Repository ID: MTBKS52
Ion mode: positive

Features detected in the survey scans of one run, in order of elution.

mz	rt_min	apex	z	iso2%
538.198	14.09	7.1e0	-	-
447.256	14.10	7.3e1	-	-
578.195	14.10	2.6e1	-	-
142.992	14.10	1.8e1	-	-
454.426	14.10	1.6e1	-	-
536.184	14.10	1.4e1	-	-
114.075	14.10	1.2e1	-	-
542.191	14.10	8.1e0	-	-
101.506	14.11	1.2e1	-	-
571.523	14.11	8.1e0	-	-
182.969	14.12	8.1e1	-	-
352.328	14.12	8.3e0	-	-
673.631	14.12	5.1e0	-	-
113.019	14.13	3.5e1	-	-
165.996	14.13	2.6e1	1	-
100.015	14.13	2.4e1	-	-
520.495	14.13	1.8e1	-	-
658.546	14.13	1.8e1	-	-
110.019	14.14	3.6e1	-	-
144.986	14.14	2.1e1	-	-
470.465	14.15	1.1e1	-	-
184.991	14.16	9.3e1	-	-
141.990	14.16	6.9e1	-	-
538.524	14.16	2.1e1	-	-
100.010	14.16	2.0e1	-	-
453.416	14.16	6.2e0	-	-
575.453	14.16	1.8e1	-	-
168.001	14.16	9.0e0	-	-
465.269	14.18	8.5e1	-	-
484.275	14.18	1.1e1	-	-
314.920	14.18	8.1e0	-	-
506.248	14.19	4.4e1	-	-
115.972	14.19	3.7e1	-	-
494.487	14.20	1.8e1	-	-
512.510	14.20	1.4e1	-	-
101.016	14.20	1.2e1	-	-
497.329	14.20	1.1e1	-	-
417.225	14.21	8.3e0	-	-
465.278	14.21	8.1e1	-	-
101.068	14.21	2.2e1	-	-
426.421	14.21	1.2e1	-	-
154.972	14.22	2.6e1	-	-
538.582	14.22	1.7e1	-	-
592.593	14.23	2.6e1	-	-
138.977	14.23	1.9e1	-	-
195.997	14.23	1.1e1	-	-
663.511	14.23	9.6e0	-	-
312.273	14.24	6.9e1	-	-
243.899	14.24	3.8e1	-	-
165.992	14.26	3.1e1	-	-
631.617	14.26	9.1e0	-	-
670.612	14.26	8.1e0	-	-
606.609	14.27	2.6e1	-	-
619.586	14.27	1.3e1	-	-
101.966	14.27	9.1e0	-	-
447.266	14.27	7.0e1	-	-
400.311	14.28	6.5e0	-	-
604.599	14.29	1.9e1	-	-
569.609	14.29	1.1e1	-	-
124.966	14.29	9.1e0	-	-
143.967	14.30	8.2e1	-	-
576.567	14.30	2.9e1	-	-
526.431	14.30	2.6e1	-	-
110.024	14.30	2.5e1	-	-
562.547	14.31	2.2e1	-	-
484.483	14.31	1.4e1	-	-
591.583	14.31	1.3e1	-	-
539.201	14.32	7.7e1	-	-
538.209	14.32	6.7e0	-	-
541.206	14.33	3.5e1	-	-
114.019	14.33	9.1e0	-	-
684.631	14.33	7.1e0	-	-
143.963	14.34	6.0e1	-	-
470.479	14.34	2.2e1	-	-
493.477	14.34	1.5e1	-	-
184.994	14.35	9.3e1	-	-
487.375	14.35	3.5e1	-	-
662.665	14.35	1.6e1	-	-
492.466	14.36	4.6e1	-	-
480.456	14.36	3.2e1	-	-
520.491	14.36	2.5e1	-	-
243.890	14.37	3.6e1	-	-
117.962	14.37	1.6e1	-	-
112.521	14.38	4.1e1	-	-
399.315	14.38	3.7e1	-	-
551.548	14.38	1.3e1	-	-
490.460	14.38	1.9e1	-	-
504.449	14.39	2.7e1	-	-
581.613	14.39	1.5e1	-	-
101.508	14.39	1.2e1	-	-
562.542	14.40	2.8e1	-	-
137.966	14.40	2.6e1	-	-
110.019	14.40	2.0e1	-	-
182.972	14.42	8.8e1	-	-
443.345	14.42	4.7e1	-	-
618.606	14.42	2.0e1	-	-
480.465	14.43	4.4e1	-	-
454.444	14.43	2.7e1	-	-
676.669	14.43	1.5e1	-	-
571.474	14.43	9.1e0	-	-
